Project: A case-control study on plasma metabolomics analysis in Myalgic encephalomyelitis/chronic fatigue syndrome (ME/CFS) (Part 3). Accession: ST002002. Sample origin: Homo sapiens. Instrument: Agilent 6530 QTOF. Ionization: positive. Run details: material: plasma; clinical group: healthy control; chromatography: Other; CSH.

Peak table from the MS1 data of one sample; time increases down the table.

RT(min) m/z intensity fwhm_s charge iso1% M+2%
1.90 304.300 4.6e3 5 - - -
1.90 228.106 3.1e3 7 - - -
1.91 380.280 3.6e3 6 - - -
1.92 298.345 6.8e3 3 1 28 -
1.92 130.102 2.7e3 3 - - -
1.92 600.466 2.6e3 4 - - -
1.93 556.442 3.1e3 2 - - -
1.93 231.140 2.4e3 6 - - -
1.94 255.229 4.3e3 13 - - -
1.94 372.343 3.9e3 4 - - -
1.95 508.371 4.1e3 4 - - -
1.95 242.124 4.0e3 6 - - -
1.95 468.391 3.9e3 4 - - -
1.95 424.360 3.5e3 2 - - -
1.95 398.367 2.5e3 4 - - -
1.96 292.283 5.8e3 3 - - -
1.96 380.302 3.8e3 3 - - -
1.96 228.203 2.7e3 2 - - -
1.97 319.282 4.8e3 2 - - -
1.97 559.949 3.5e3 21 - - -
1.97 297.239 2.6e3 4 - - -
1.97 163.101 2.3e3 6 - - -
1.98 122.066 1.1e4 9 - - -
1.98 276.197 3.3e3 20 - - -
1.99 351.314 3.2e3 9 - - -
2.00 200.072 5.1e3 4 - - -
2.00 246.239 3.0e3 5 - - -
2.01 255.231 4.1e3 10 - - -
2.01 302.146 2.9e3 13 - - -
2.02 289.272 5.9e3 14 - - -
2.02 272.260 3.5e3 10 - - -
2.02 333.298 3.2e3 5 - - -
2.02 391.284 2.8e3 10 - - -
2.02 138.906 2.6e3 22 - - -
2.02 197.173 2.6e3 4 - - -
2.02 127.079 2.5e3 2 - - -
2.02 290.275 2.3e3 6 - - -
2.03 303.307 6.6e3 41 - - -
2.03 237.177 2.8e3 6 - - -
2.04 152.053 2.6e3 3 - - -
2.05 380.279 3.5e3 5 - - -
2.06 228.107 2.6e3 2 - - -
2.07 333.299 4.1e3 8 - - -
2.07 267.249 2.6e3 8 - - -
2.07 163.095 2.4e3 7 - - -
2.08 290.269 2.4e3 5 - - -
2.09 306.298 6.4e3 4 - - -
2.09 239.149 3.6e3 11 - - -
2.09 240.226 3.3e3 6 - - -
2.09 520.883 2.7e3 20 - - -
2.10 355.281 2.6e3 8 - - -
2.10 402.342 2.3e3 6 - - -
2.10 783.495 2.3e3 13 - - -
2.10 302.149 2.3e3 2 - - -
2.11 228.205 3.7e3 17 - - -
2.11 214.195 3.2e3 3 - - -
2.12 544.367 4.5e3 3 - - -
2.12 380.282 3.3e3 3 - - -
2.12 270.021 2.7e3 3 - - -
2.12 152.047 2.6e3 3 - - -
2.13 367.267 4.0e3 10 - - -
2.13 383.323 3.3e3 10 - - -
2.13 440.216 3.1e3 18 - - -
2.13 330.330 2.4e3 4 - - -
2.13 140.074 2.4e3 2 - - -
2.14 125.096 6.7e3 4 - - -
2.14 924.023 3.4e3 7 - - -
2.14 360.361 3.2e3 2 - - -
2.14 427.389 2.4e3 3 - - -
2.15 123.085 2.5e3 10 - - -
2.15 428.371 2.4e3 5 - - -
2.16 258.101 6.0e3 32 - - -
2.17 197.174 2.9e3 11 - - -
2.17 480.335 2.7e3 3 - - -
2.17 380.277 3.8e3 4 - - -
2.18 253.238 5.7e3 21 - - -
2.18 406.247 2.3e3 4 - - -
2.20 348.293 2.9e3 4 - - -
2.20 330.335 2.3e3 5 - - -
2.21 246.240 3.0e3 11 - - -
2.21 123.082 2.3e3 4 - - -
2.22 228.105 4.8e3 24 - - -
2.22 138.123 4.2e3 5 - - -
2.22 544.421 3.0e3 3 - - -
2.22 501.348 2.3e3 3 - - -
2.22 474.342 9.3e3 3 - - -
2.22 214.091 3.7e3 31 - - -
2.22 352.249 2.3e3 9 - - -
2.23 200.074 6.1e3 11 - - -
2.24 239.150 3.6e3 12 - - -
2.24 146.155 3.2e3 24 - - -
2.25 651.237 2.5e3 4 - - -
2.25 218.124 2.4e3 5 - - -
2.26 546.353 8.3e3 4 1 27 -
2.26 500.424 3.4e3 4 - - -
2.27 613.259 1.1e4 5 1 29 41
2.27 630.329 5.4e3 5 - - -
2.27 649.238 3.1e3 4 - - -
2.27 267.252 2.7e3 6 - - -
2.27 1026.183 2.5e3 2 1 52 -
2.27 416.363 2.4e3 2 - - -
2.27 178.121 6.9e3 28 - - -
2.27 709.193 2.9e3 4 1 52 54
2.27 990.207 2.3e3 3 1 57 -
2.28 139.121 5.0e3 38 - - -
2.29 253.235 5.6e3 9 1 27 -
2.29 138.126 4.9e3 10 - - -
2.29 205.189 3.8e3 11 - - -
2.29 426.198 3.1e3 3 - - -
2.29 707.195 2.9e3 5 - - -
2.29 120.091 2.4e3 5 - - -
2.30 559.948 3.9e3 19 - - -
2.30 548.926 3.2e3 16 - - -
2.30 237.172 2.9e3 4 - - -
2.32 276.197 3.2e3 9 - - -
2.32 570.459 2.9e3 3 1 55 -
2.32 391.282 2.8e3 4 - - -
2.32 482.324 4.5e3 3 - - -
2.32 214.190 2.9e3 12 - - -
2.32 301.290 2.3e3 18 - - -
2.34 135.083 6.5e3 31 - - -
2.34 151.096 4.4e3 58 - - -
2.34 388.277 3.6e3 5 - - -
2.34 402.345 2.6e3 2 - - -
2.34 218.120 2.3e3 12 - - -
2.35 386.271 8.9e3 3 - - -
2.35 387.279 8.6e3 3 - - -
2.35 367.267 4.1e3 10 - - -
2.35 240.225 3.5e3 9 - - -
2.35 272.263 2.9e3 6 - - -
2.36 411.263 7.6e3 3 1 26 -
2.36 482.400 6.5e3 3 1 33 -
2.36 348.293 4.0e3 3 - - -
2.36 302.146 2.9e3 7 - - -
2.36 126.101 2.5e3 5 - - -
2.37 438.377 7.3e3 4 1 33 -
2.37 394.351 6.7e3 4 1 24 -
2.37 465.235 5.3e3 2 - - -
2.37 650.439 3.8e3 8 1 57 -
2.37 140.075 2.5e3 5 - - -
2.39 165.112 5.6e3 45 - - -
2.40 218.124 2.7e3 4 - - -
2.42 350.305 1.1e4 7 - - -
2.42 576.373 4.9e3 3 - - -
2.42 924.015 3.4e3 11 - - -
2.42 255.231 4.3e3 9 - - -
2.42 424.264 4.1e3 4 - - -
2.42 138.123 3.8e3 5 - - -
2.42 550.389 2.6e3 3 - - -
2.42 358.364 2.5e3 6 - - -
2.44 348.303 3.3e3 6 - - -
2.44 205.191 2.8e3 6 - - -
2.45 351.309 3.5e3 5 - - -
2.45 440.217 3.0e3 20 - - -
2.45 269.235 2.7e3 6 - - -
2.45 146.980 2.5e3 21 - - -
2.45 502.822 2.3e3 9 - - -
2.47 331.281 5.3e3 12 - - -
2.47 196.131 2.4e3 16 - - -
2.47 125.098 6.5e3 7 - - -
2.48 255.225 6.5e3 4 - - -
2.48 562.950 5.8e3 33 - - -
2.48 545.926 2.5e3 2 - - -
2.48 222.112 2.5e3 3 - - -
2.49 242.121 4.2e3 9 - - -
2.49 351.300 3.2e3 5 - - -
2.49 205.186 2.7e3 3 - - -
2.51 355.365 5.9e3 4 - - -
2.51 283.262 4.6e3 45 - - -
2.51 520.882 3.0e3 4 - - -
2.53 280.162 6.9e3 46 - - -
2.53 214.193 3.0e3 13 - - -
2.54 240.225 3.7e3 10 - - -
2.54 272.266 3.2e3 4 - - -
2.54 197.174 2.7e3 5 - - -
2.55 125.102 8.3e3 4 - - -
2.55 308.207 2.7e3 11 - - -
2.55 783.496 2.3e3 33 - - -
2.56 178.119 5.5e3 8 - - -
2.56 338.093 3.4e3 48 - - -
2.56 136.069 2.9e3 6 - - -
2.56 219.204 2.8e3 7 - - -
2.56 162.116 2.5e3 12 - - -
2.57 200.076 5.2e3 19 - - -
2.57 374.361 4.2e3 4 - - -
2.57 239.146 3.5e3 3 - - -
2.57 205.190 3.2e3 13 - - -
2.57 237.173 3.0e3 6 - - -
2.58 250.987 6.7e3 37 - - -
2.58 282.274 2.8e3 5 - - -
2.59 350.300 9.9e3 10 - - -
2.59 239.148 3.7e3 8 - - -
2.59 231.138 3.0e3 5 - - -
2.60 350.306 1.0e4 3 - - -
2.60 354.335 8.5e3 6 - - -
2.60 228.207 4.5e3 6 - - -
2.60 146.151 2.8e3 6 - - -
2.61 178.122 5.4e3 21 - - -
2.61 302.144 2.8e3 8 - - -
2.61 312.361 4.9e3 3 - - -
2.62 125.097 8.6e3 19 - - -
2.62 303.308 4.4e3 12 - - -
2.63 283.259 3.5e3 4 - - -
2.64 323.196 5.0e3 41 - - -
2.64 267.253 4.0e3 21 - - -
2.64 214.090 3.8e3 8 - - -
2.64 214.193 3.1e3 4 - - -
2.66 336.323 3.5e3 6 - - -
2.66 331.283 7.1e3 14 - - -
2.66 379.229 5.0e3 3 - - -
2.66 398.371 4.8e3 6 - - -
2.66 441.439 4.5e3 6 - - -
2.66 391.288 3.2e3 3 - - -
2.66 355.343 2.9e3 6 - - -
2.67 348.306 4.0e3 5 - - -
2.68 200.074 4.9e3 21 - - -
2.68 836.437 2.3e3 3 - - -
2.69 228.204 4.1e3 23 - - -
2.69 332.289 2.3e3 3 - - -
2.70 714.468 9.2e3 2 1 48 -
2.70 434.171 3.4e3 3 - - -
2.71 382.309 5.4e3 3 - - -
2.71 367.268 5.4e3 10 - - -
2.71 350.301 9.2e3 18 - - -
2.71 242.122 6.1e3 5 - - -
2.72 228.104 3.6e3 8 - - -
2.73 280.164 6.4e3 5 - - -
2.73 628.503 2.4e3 3 - - -
2.74 125.101 8.0e3 4 - - -
2.74 584.470 2.8e3 3 - - -
2.74 120.093 2.7e3 4 - - -
2.75 138.125 4.6e3 11 - - -
2.75 478.384 2.3e3 7 - - -
2.76 146.155 3.1e3 4 - - -
2.76 540.443 2.5e3 4 - - -
2.76 300.287 6.4e3 29 - - -
2.77 136.067 3.3e3 4 - - -
2.77 426.198 3.2e3 6 - - -
2.77 498.412 2.5e3 3 - - -
2.77 428.373 2.4e3 5 - - -
2.78 496.417 3.1e3 3 - - -
2.78 174.126 2.4e3 4 - - -
2.80 520.366 6.5e3 4 - - -
2.80 283.262 4.1e3 10 - - -
2.80 521.373 3.8e3 3 - - -
2.80 519.363 2.6e3 5 - - -
2.80 206.095 2.3e3 5 - - -
2.80 167.102 2.3e3 4 - - -
2.81 258.098 6.3e3 25 1 28 -
2.81 166.098 5.9e3 19 - - -
2.81 144.173 5.5e3 36 - - -
2.81 524.880 2.6e3 8 - - -
2.81 126.099 2.5e3 9 - - -
2.81 502.821 2.7e3 5 - - -
2.81 408.365 2.5e3 2 - - -
2.82 376.340 6.6e3 19 1 25 -
2.82 228.104 3.4e3 2 - - -
2.82 440.217 3.1e3 11 - - -
2.82 299.267 2.5e3 2 - - -
2.83 139.122 6.1e3 8 - - -
2.83 298.271 4.9e3 3 - - -
2.83 458.418 4.4e3 4 - - -
2.83 379.275 3.8e3 2 - - -
2.84 359.314 7.1e3 18 - - -
2.84 339.289 4.0e3 3 - - -
2.85 230.140 6.6e3 37 - - -
2.85 352.250 2.9e3 4 - - -
2.86 153.136 2.8e3 8 - - -
2.87 255.235 5.2e3 19 - - -
2.88 408.308 1.1e4 3 1 18 -
2.88 208.168 9.3e3 3 - - -
2.88 244.190 7.7e3 3 - - -
2.88 459.415 6.9e3 2 - - -
2.88 445.390 6.7e3 3 - - -
2.88 924.014 3.7e3 8 - - -
2.88 205.189 3.6e3 25 - - -
2.88 219.205 2.6e3 14 - - -
2.88 254.241 2.5e3 8 - - -
2.89 139.119 6.0e3 2 - - -
2.89 133.141 4.0e3 26 - - -
2.89 460.428 2.5e3 6 - - -
2.90 377.214 3.7e3 2 - - -
2.91 378.222 5.4e3 3 - - -
2.91 352.256 3.2e3 3 - - -
2.91 138.906 2.5e3 19 - - -
2.91 367.268 6.3e3 7 - - -
2.92 267.255 4.1e3 11 - - -
2.92 440.213 3.4e3 4 - - -
2.92 206.094 2.9e3 5 - - -
2.93 302.148 3.0e3 9 - - -
2.94 253.239 9.5e3 25 - - -
2.94 367.272 8.4e3 4 - - -
2.94 152.049 2.8e3 6 - - -
2.94 368.284 2.4e3 3 - - -
2.95 520.884 4.7e3 16 - - -
2.95 904.696 2.8e3 3 - - -
2.95 167.106 2.6e3 5 - - -
2.95 532.382 2.3e3 2 - - -
2.96 569.380 8.6e3 3 - - -
2.96 559.396 7.1e3 2 - - -
2.96 381.296 6.4e3 4 - - -
2.96 570.386 5.2e3 2 - - -
2.96 916.654 3.1e3 3 - - -
2.96 383.318 3.0e3 4 - - -
2.97 1047.253 2.8e3 2 1 52 -
2.98 872.628 4.2e3 2 - - -
2.99 240.227 5.2e3 21 - - -
3.00 828.601 4.4e3 3 - - -
3.00 267.251 3.1e3 4 - - -
3.00 219.205 2.4e3 10 - - -
3.00 460.423 2.3e3 3 - - -
3.00 445.389 6.0e3 2 - - -
3.00 459.412 4.8e3 2 - - -
3.01 408.307 8.5e3 4 1 25 -
3.01 310.308 5.8e3 3 - - -
3.01 444.377 5.6e3 4 - - -
3.01 239.149 4.0e3 18 - - -
3.01 592.943 3.7e3 8 - - -
3.01 138.121 3.5e3 3 - - -
3.02 484.263 1.1e4 2 1 47 -
3.02 275.276 6.2e3 72 - - -
3.02 258.098 6.1e3 21 - - -
3.02 483.256 6.1e3 2 - - -
3.02 518.882 3.9e3 3 - - -
3.02 308.206 3.7e3 8 - - -
3.02 138.125 3.7e3 7 - - -
3.02 162.118 3.5e3 6 - - -
3.02 530.903 3.4e3 4 - - -
3.02 246.241 2.8e3 7 - - -
3.02 542.921 2.7e3 5 - - -
3.02 587.945 2.5e3 5 - - -
3.03 300.289 5.6e3 10 - - -
3.03 381.290 5.5e3 4 - - -
3.03 178.122 5.0e3 10 - - -
3.03 352.249 4.9e3 13 - - -
3.03 151.097 4.3e3 10 - - -
3.03 545.928 3.7e3 19 - - -
3.03 952.525 3.3e3 3 - - -
3.03 573.929 3.3e3 2 1 44 -
3.03 379.237 2.5e3 5 - - -
3.03 702.586 2.4e3 5 - - -
3.04 775.161 1.1e4 2 1 54 -
3.04 719.560 9.8e3 2 - - -
3.04 350.257 9.6e3 2 - - -
3.04 270.022 3.9e3 4 - - -
3.04 560.948 3.7e3 16 - - -
3.04 508.863 3.6e3 7 - - -
3.04 756.641 3.5e3 2 - - -
3.04 283.262 3.2e3 8 - - -
3.04 598.486 2.8e3 3 - - -
3.04 237.170 2.8e3 8 - - -
3.04 733.519 2.7e3 2 2 94 -
3.05 253.243 1.0e4 5 - - -
3.05 689.490 6.1e3 3 - - -
3.05 544.921 5.2e3 26 - - -
3.05 606.974 4.3e3 5 - - -
3.05 695.600 3.7e3 3 - - -
3.05 702.575 3.5e3 3 - - -
3.05 330.333 3.1e3 2 - - -
3.05 534.396 2.4e3 4 - - -
3.05 418.385 9.7e3 6 1 25 -
3.05 404.371 8.6e3 4 - - -
3.05 962.733 3.3e3 3 1 63 -
3.05 490.381 3.2e3 3 - - -
3.05 502.329 2.7e3 3 - - -
3.05 218.123 2.6e3 8 - - -
3.05 593.948 2.4e3 10 - - -
3.06 667.478 9.3e3 2 2 64 -
3.06 678.474 3.0e3 4 - - -
3.07 645.462 1.1e4 3 2 56 -
3.07 197.175 3.4e3 21 - - -
3.07 552.408 2.7e3 5 - - -
3.08 623.452 1.1e4 2 2 59 -
3.08 453.228 4.7e3 4 - - -
3.08 200.072 4.4e3 5 - - -
3.08 267.256 4.1e3 3 - - -
3.08 355.284 3.2e3 3 - - -
3.08 440.217 2.8e3 4 - - -
3.09 376.340 5.8e3 9 1 36 -
3.09 214.193 5.1e3 22 - - -
3.09 1184.840 2.3e3 2 - - -
3.10 359.315 7.9e3 4 - - -
3.10 255.235 5.6e3 5 - - -
3.10 1140.817 4.7e3 2 - - -
3.10 466.404 4.4e3 4 - - -
3.10 331.280 3.3e3 3 - - -
3.10 242.227 2.8e3 12 - - -
3.10 435.322 6.0e3 3 - - -
3.11 1096.793 5.0e3 3 1 85 -
3.11 559.395 4.9e3 2 - - -
3.11 255.232 4.8e3 16 - - -
3.11 165.112 4.0e3 24 - - -
3.11 166.100 3.6e3 8 - - -
3.12 560.400 7.2e3 2 1 32 -
3.12 1052.765 5.9e3 2 1 61 -
3.12 302.149 2.8e3 5 - - -
3.13 367.268 1.0e4 2 - - -
3.13 139.122 8.0e3 34 - - -
3.13 1008.735 7.3e3 3 1 78 -
3.13 200.077 5.1e3 5 - - -
